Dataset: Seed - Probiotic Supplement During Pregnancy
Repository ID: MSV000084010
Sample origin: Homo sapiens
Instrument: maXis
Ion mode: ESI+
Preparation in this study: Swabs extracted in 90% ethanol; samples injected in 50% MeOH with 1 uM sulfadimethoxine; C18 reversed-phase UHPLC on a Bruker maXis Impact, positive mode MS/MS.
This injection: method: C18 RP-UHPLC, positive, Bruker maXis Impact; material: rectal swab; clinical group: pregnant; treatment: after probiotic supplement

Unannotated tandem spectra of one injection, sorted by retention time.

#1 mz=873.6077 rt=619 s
873.607 999
872.601 66
873.101 61

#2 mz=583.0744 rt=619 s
389.253 999
447.295 958
409.267 882
438.288 816
380.247 769
313.200 470
496.330 465
117.090 447
438.791 427
505.335 423
467.310 407
351.224 381
175.131 368
331.210 313
380.748 310
467.811 291
371.241 279
429.284 276
448.295 266
545.371 266
409.770 265
563.377 265

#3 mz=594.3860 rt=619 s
591.071 999
591.406 419
590.735 247
563.377 121
591.735 115
174.071 106
447.296 104
307.101 90
305.090 89
249.061 85
423.193 82
191.021 81
247.048 78
505.342 77
365.146 70
175.070 69
389.256 66
590.403 63
539.273 60
203.093 60
251.058 51
347.137 49

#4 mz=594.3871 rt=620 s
591.069 999
591.405 393
590.736 257
563.378 170
174.072 133
591.736 116
505.340 113
590.397 107
249.060 103
307.104 100
447.297 96
191.020 85
247.047 83
365.144 80
203.092 55
209.032 55
305.089 55
289.095 54
189.005 46
175.071 43
564.385 43
347.136 43

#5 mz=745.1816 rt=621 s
745.183 999
743.534 31
337.104 23
117.090 14
389.250 11

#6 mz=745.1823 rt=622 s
745.181 999
467.307 22
337.110 13
365.136 13
115.963 11
651.258 11
338.109 10
679.450 9

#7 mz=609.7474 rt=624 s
609.749 999
607.325 50
355.068 31
447.290 22
608.072 19
337.101 17
158.987 11
281.050 10
191.015 10
261.118 10
365.144 10
371.115 10

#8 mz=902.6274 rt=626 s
902.629 999
901.114 12
679.463 7
621.414 7
157.102 6
900.641 6
337.102 6
873.595 6
157.121 5
796.567 5

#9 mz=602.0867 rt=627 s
438.289 999
447.294 937
409.268 831
389.253 765
380.246 663
467.310 530
505.339 495
117.091 420
496.331 416
409.770 368
467.808 337
313.199 325
371.239 314
503.322 314
175.132 313
387.239 272
233.173 270
545.369 269
115.074 251
445.279 251
351.224 235
186.124 230

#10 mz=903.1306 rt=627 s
903.130 999
901.621 167
175.133 7
795.547 6

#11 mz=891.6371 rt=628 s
117.090 999
621.419 880
563.381 855
679.465 799
447.296 782
505.336 770
888.107 746
389.252 716
175.132 665
737.506 633
157.121 599
795.550 596
157.103 472
233.174 468
115.075 442
888.609 440
186.122 434
853.590 363
680.465 335
313.197 291
622.422 285
738.513 275

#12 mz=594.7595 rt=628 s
117.090 999
108.085 989
175.133 865
447.292 810
505.336 735
87.043 650
389.250 592
115.075 588
99.079 545
157.122 517
563.379 505
137.106 449
233.174 384
166.127 250
331.208 247
81.030 246
371.239 237
387.233 226
448.295 208
506.335 207
503.320 200
186.122 198

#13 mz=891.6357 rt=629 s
447.294 999
117.090 982
505.337 978
389.252 968
621.420 946
563.377 893
888.107 837
679.462 818
737.506 793
175.132 774
795.551 644
888.605 597
115.075 581
186.123 576
157.121 553
233.174 508
853.589 457
680.469 389
738.509 378
157.103 353
622.423 338
445.279 337

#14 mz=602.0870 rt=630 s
447.294 999
389.252 959
409.267 782
438.290 672
380.246 579
467.309 571
117.090 497
496.329 439
351.225 434
505.338 417
157.103 339
525.351 327
438.791 319
409.770 317
380.748 315
313.197 310
371.241 303
175.132 301
563.379 290
331.209 281
467.814 274
342.219 253

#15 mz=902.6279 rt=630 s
902.628 999
901.620 92
902.123 86
902.990 7

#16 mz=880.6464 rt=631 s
117.090 999
175.132 995
108.085 727
233.175 614
115.074 499
137.105 459
157.122 439
99.079 327
87.043 322
166.127 217
367.269 164
291.216 133
425.311 114
101.096 106
234.178 102
173.117 100
176.134 90
309.229 86
195.148 77
159.137 75
349.259 73
483.355 73

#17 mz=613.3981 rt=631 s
610.083 999
610.417 555
609.748 357
610.750 188
611.086 46
610.346 35
563.378 31
505.340 31

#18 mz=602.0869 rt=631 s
447.295 999
389.252 953
438.288 878
409.268 855
467.312 842
380.246 664
117.090 633
496.329 584
505.337 481
351.225 463
313.200 461
409.769 456
175.132 426
438.790 425
371.241 393
331.210 380
467.813 337
525.351 329
157.103 285
186.123 282
233.176 274
496.834 263

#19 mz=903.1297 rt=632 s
903.130 999
901.620 53
737.502 6

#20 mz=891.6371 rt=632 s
447.294 999
117.090 989
679.463 853
505.336 842
737.504 813
389.252 811
563.378 802
621.422 769
175.132 741
888.106 696
795.545 641
186.124 590
233.174 495
853.590 493
157.102 488
888.608 436
157.121 429
99.079 384
680.466 357
331.210 307
115.074 304
564.383 286

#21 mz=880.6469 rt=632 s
175.132 999
117.090 959
108.085 690
157.121 493
115.075 466
233.174 408
137.106 314
87.044 285
99.079 267
166.126 230
291.216 161
204.153 131
101.095 131
159.136 116
367.271 100
176.135 100
309.227 98
173.116 95
118.093 93
425.313 91
349.264 74
234.175 61

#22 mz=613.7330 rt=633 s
610.416 999
610.083 443
610.751 442
611.082 110
609.746 84
249.062 79
447.291 67
563.380 61
365.149 57
597.311 56
307.104 55
247.047 51
505.336 46
174.072 45
209.033 42
610.353 40
175.070 37
232.111 37
203.091 35
251.059 34
191.020 33
305.089 33

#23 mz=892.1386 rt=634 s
117.090 999
505.337 895
621.420 886
175.132 855
447.294 848
679.463 834
389.252 785
563.379 758
737.507 707
795.550 595
186.123 506
853.593 493
157.102 440
233.175 395
157.121 391
99.080 340
331.209 324
680.465 317
738.512 316
622.423 279
115.074 266
796.550 259

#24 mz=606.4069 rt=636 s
203.092 999
389.253 927
232.112 837
174.071 810
155.078 624
175.068 537
365.140 528
505.336 502
438.284 462
249.062 426
175.132 415
204.092 401
604.419 401
261.133 400
117.091 384
262.135 376
331.210 364
447.291 364
313.198 353
233.110 342
597.311 336
409.267 329

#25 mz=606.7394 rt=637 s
203.093 999
232.113 846
261.134 776
174.072 597
155.075 594
117.089 517
389.252 462
447.304 454
115.962 431
99.079 428
438.784 428
262.131 410
115.073 387
249.061 379
175.132 376
355.068 366
505.346 363
563.381 358
365.141 342
290.158 317
247.047 311
410.780 311

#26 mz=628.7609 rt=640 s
628.760 999
174.070 21
317.171 21
447.293 12
329.183 10
203.092 9
115.965 9
155.077 9
249.057 9
261.129 9
262.132 8
467.318 8
621.427 8
481.224 7
563.382 7
117.090 7
482.233 6
363.139 6
175.132 6
247.048 6
251.061 5
307.104 5

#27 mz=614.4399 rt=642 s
117.090 999
108.084 867
389.251 726
447.297 586
175.131 555
505.333 525
157.122 500
87.044 496
233.175 481
563.376 391
115.073 348
99.080 297
564.384 257
503.320 250
137.105 243
387.236 218
195.148 210
313.198 192
158.125 178
371.245 176
561.364 171
166.128 165

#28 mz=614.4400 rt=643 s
117.090 999
108.085 853
175.132 719
447.293 631
87.043 614
157.121 611
389.252 533
505.337 498
115.074 445
563.379 370
166.128 310
137.106 301
99.079 283
233.175 264
186.123 225
331.211 192
445.277 190
387.236 187
81.030 184
195.150 182
371.242 180
506.341 180

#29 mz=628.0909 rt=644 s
628.089 999
174.071 105
232.112 83
204.090 62
307.105 62
261.136 58
563.379 58
539.274 52
203.094 52
249.063 51
247.048 50
409.266 50
447.298 49
625.042 49
481.232 48
117.089 47
467.308 46
233.113 44
155.077 42
389.247 39
505.337 39
621.424 36

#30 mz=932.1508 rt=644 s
932.152 999
930.643 94
737.513 7
117.089 7
186.124 7
505.330 7
175.132 6
99.077 6

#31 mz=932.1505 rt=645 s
932.151 999
930.642 79
621.420 9
563.377 9
175.133 8
447.294 7
215.144 7
679.461 6
505.337 6
115.964 5

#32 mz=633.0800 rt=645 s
629.765 999
629.431 640
630.098 480
630.435 117
629.095 104
563.379 70
621.422 67
307.103 61
505.333 60
174.071 59
247.049 56
203.092 40
249.064 40
447.291 40
539.270 39
305.089 37
389.249 36
630.770 35
365.146 34
628.760 30

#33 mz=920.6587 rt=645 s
117.090 999
917.124 908
175.132 823
505.337 810
679.462 810
447.294 764
186.123 719
389.252 719
621.420 701
563.378 695
737.505 599
157.102 598
795.548 586
917.628 530
233.174 500
157.121 492
853.591 482
99.079 413
916.625 408
115.074 395
918.129 364
738.510 344

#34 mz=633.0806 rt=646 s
629.765 999
629.430 684
630.099 482
630.434 121
629.097 83
247.046 80
505.335 78
563.376 72
174.073 70
249.062 66
621.421 66
447.297 58
307.103 54
191.022 46
423.189 45
209.031 38
539.271 36
251.057 34
481.232 34
305.090 32
189.006 31
630.769 30

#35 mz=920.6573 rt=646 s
117.090 999
737.507 888
175.132 839
505.336 827
679.464 805
447.294 751
621.422 734
389.252 666
917.129 664
563.379 662
186.123 607
795.551 569
233.174 519
917.630 464
157.121 451
853.587 427
157.103 382
115.074 363
738.508 326
916.628 321
622.421 318
911.629 310

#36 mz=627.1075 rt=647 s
624.036 999
203.092 267
174.071 261
232.113 207
117.090 149
625.040 139
447.293 138
155.077 134
261.133 128
621.422 127
505.336 115
175.070 108
204.093 100
467.310 99
542.013 96
389.249 92
563.377 85
623.036 83
249.062 76
307.106 75
409.265 74
157.101 71

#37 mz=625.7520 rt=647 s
623.035 999
622.031 654
624.036 185
540.007 123
541.011 110
477.992 57
558.019 43
393.973 41
478.991 41
559.021 40
475.994 38
413.977 33

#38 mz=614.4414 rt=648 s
108.085 999
117.090 958
447.296 857
389.253 687
175.132 659
505.336 629
87.043 619
563.377 555
157.121 517
115.075 415
99.079 415
137.105 403
233.175 384
429.285 231
166.126 218
313.200 212
448.296 207
506.340 197
564.381 192
331.210 186
81.030 177
487.325 155

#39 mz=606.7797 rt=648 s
117.090 999
175.132 613
87.043 479
99.080 424
115.074 325
157.120 323
233.177 308
108.085 155
97.064 111
367.265 88
137.106 80
101.096 72
117.960 72
425.307 57
159.141 56
234.177 55
166.127 54
309.225 54
79.065 50
365.137 48
118.095 45
215.162 45

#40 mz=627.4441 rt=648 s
624.035 999
174.071 360
203.093 280
232.113 274
249.063 208
389.253 205
625.039 205
447.296 185
505.332 176
423.190 151
621.427 148
261.132 147
117.090 146
155.077 145
233.110 145
438.288 142
204.091 142
380.246 127
467.308 113
175.132 109
542.013 97
262.132 96

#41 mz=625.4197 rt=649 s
622.031 999
623.034 243
540.008 119
477.991 50
558.021 41

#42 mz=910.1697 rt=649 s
117.090 999
175.132 926
108.084 543
233.174 525
115.074 462
157.122 328
99.079 322
137.106 282
87.043 250
166.127 168
204.153 161
159.137 154
291.217 146
309.227 114
425.313 105
195.147 103
483.353 90
101.095 86
349.256 82
234.178 69
231.159 68
118.095 67

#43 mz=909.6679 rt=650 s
175.132 999
117.090 977
108.084 484
233.174 435
115.075 391
137.106 312
87.043 285
159.138 226
157.120 224
99.079 202
166.126 188
101.095 139
291.219 129
309.225 127
425.312 110
367.267 92
215.166 90
173.115 88
79.064 68
118.094 67
176.135 66
234.175 63

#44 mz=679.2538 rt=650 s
365.137 999
337.104 496
366.140 208
338.109 155
115.964 47
367.144 33

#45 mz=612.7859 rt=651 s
117.089 999
108.085 796
447.294 788
505.336 706
389.253 692
563.377 573
157.122 537
175.133 482
115.074 473
233.175 473
87.043 469
137.105 440
166.127 420
99.079 380
609.340 340
610.344 268
186.122 240
81.030 226
506.344 208
313.198 205
429.284 197
291.215 177

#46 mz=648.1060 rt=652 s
648.106 999
337.105 935
338.108 131
232.113 79
174.070 63
261.135 55
628.760 46
203.092 41
629.089 33
233.108 29
191.021 29

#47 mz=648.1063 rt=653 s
648.108 999
337.106 658
338.107 96
232.112 38
203.094 34
290.154 28
455.253 27
629.101 25
621.433 24
291.153 23
447.289 22
539.272 21
389.246 21

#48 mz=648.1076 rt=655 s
648.108 999
337.104 282
338.106 26
175.068 22
249.061 17
203.091 16
447.295 15
115.964 13
232.112 12
561.360 12
155.073 11
174.073 11
99.077 11
247.047 10
545.377 9
262.133 9
115.075 9
365.140 9
233.108 9
261.129 9

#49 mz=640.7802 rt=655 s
638.426 999
638.094 742
638.760 659
438.288 427
389.252 395
387.233 375
496.331 371
409.266 342
380.241 335
445.277 323
467.308 295
525.351 287
447.292 270
496.832 270
409.769 260
117.089 252
639.095 247
437.285 240
115.075 221
563.378 219
371.237 191
503.318 183

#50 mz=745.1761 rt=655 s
745.183 999
117.089 117
175.133 108
157.124 67
203.092 51
380.239 44
273.210 44
119.954 42
176.134 41
679.461 37
117.956 35
409.265 35
115.076 34
687.792 34
438.297 33
291.218 32
365.148 31

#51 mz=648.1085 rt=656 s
648.109 999
337.105 158
338.109 28
174.070 16
447.294 13
563.376 12
505.337 11
249.062 10
232.113 10
203.092 10
621.411 9
503.317 8
261.135 8
175.133 8
445.280 8
481.229 7
204.084 7
209.031 7
597.320 7
117.960 6
115.963 6
389.241 6

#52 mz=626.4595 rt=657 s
623.033 999
624.035 285
541.010 120
478.998 36
559.019 33

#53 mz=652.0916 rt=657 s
648.777 999
649.111 600
337.104 569
648.443 542
649.446 181
338.108 107
649.781 58
648.112 33
339.110 32

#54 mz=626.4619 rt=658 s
623.035 999
624.036 258
541.012 106
117.090 42
559.019 40
175.132 39
115.075 32
540.006 31
542.015 31

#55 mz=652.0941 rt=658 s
648.777 999
649.112 651
648.442 548
337.104 363
649.445 198
649.780 85
338.108 82
648.105 43
621.419 32
307.104 31

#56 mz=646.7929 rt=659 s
337.104 999
174.072 235
409.267 184
203.092 180
438.287 170
447.293 164
249.063 161
505.334 151
563.382 143
621.421 142
496.331 138
261.134 126
117.959 123
155.077 118
232.114 114
117.088 113
389.251 113
175.131 110
597.317 97
115.074 95
233.112 94
191.021 93

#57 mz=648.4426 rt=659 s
648.443 999
337.104 59
447.296 13
505.333 10
389.252 10
621.419 9
563.379 8
438.287 7
247.047 7
117.089 7
174.069 7
249.062 7
338.106 6
409.267 6
307.100 6
496.324 5
539.269 5

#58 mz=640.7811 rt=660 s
438.287 999
409.265 916
380.247 833
638.426 813
467.309 755
447.293 716
389.253 660
496.332 651
638.092 621
467.811 590
638.759 560
313.201 512
525.351 464
438.788 457
117.089 446
505.333 427
409.770 359
175.132 340
371.240 324
351.225 320
554.370 314
186.123 306

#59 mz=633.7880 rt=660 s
117.090 999
108.084 922
175.132 861
447.295 670
505.335 512
157.121 423
115.074 421
621.420 414
99.079 408
389.254 406
563.376 376
233.174 374
87.043 368
166.127 310
137.106 287
81.030 256
186.122 211
390.254 194
331.210 186
195.146 181
371.242 177
313.197 162

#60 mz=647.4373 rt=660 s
647.436 999
337.105 458
232.112 136
447.294 126
174.070 123
203.091 115
389.249 87
467.309 85
438.289 77
505.331 77
496.329 73
380.247 72
563.380 72
409.265 68
621.423 68
117.090 67
175.068 61
233.112 61
525.353 58
261.135 52
539.275 52
249.061 46

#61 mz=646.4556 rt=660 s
337.106 999
447.293 480
389.252 418
174.070 402
203.092 381
505.333 335
232.111 327
621.420 317
467.309 296
380.244 284
155.077 271
409.267 258
563.381 240
438.290 232
117.091 223
261.134 212
175.134 209
380.748 200
204.090 189
506.339 189
525.357 187
409.770 181

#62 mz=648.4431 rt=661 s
648.443 999
337.105 51
563.381 10
447.296 7
389.253 7
249.063 7
338.108 7
621.422 6
467.309 6
505.336 6
117.091 6
409.271 5

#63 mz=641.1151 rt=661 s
409.268 999
447.293 894
467.308 891
438.289 874
389.251 846
380.246 828
496.330 661
438.790 626
117.090 605
467.813 534
175.131 519
525.353 451
638.424 442
351.225 425
505.338 381
409.769 358
638.094 354
554.374 344
496.832 317
371.240 307
331.208 300
621.419 286
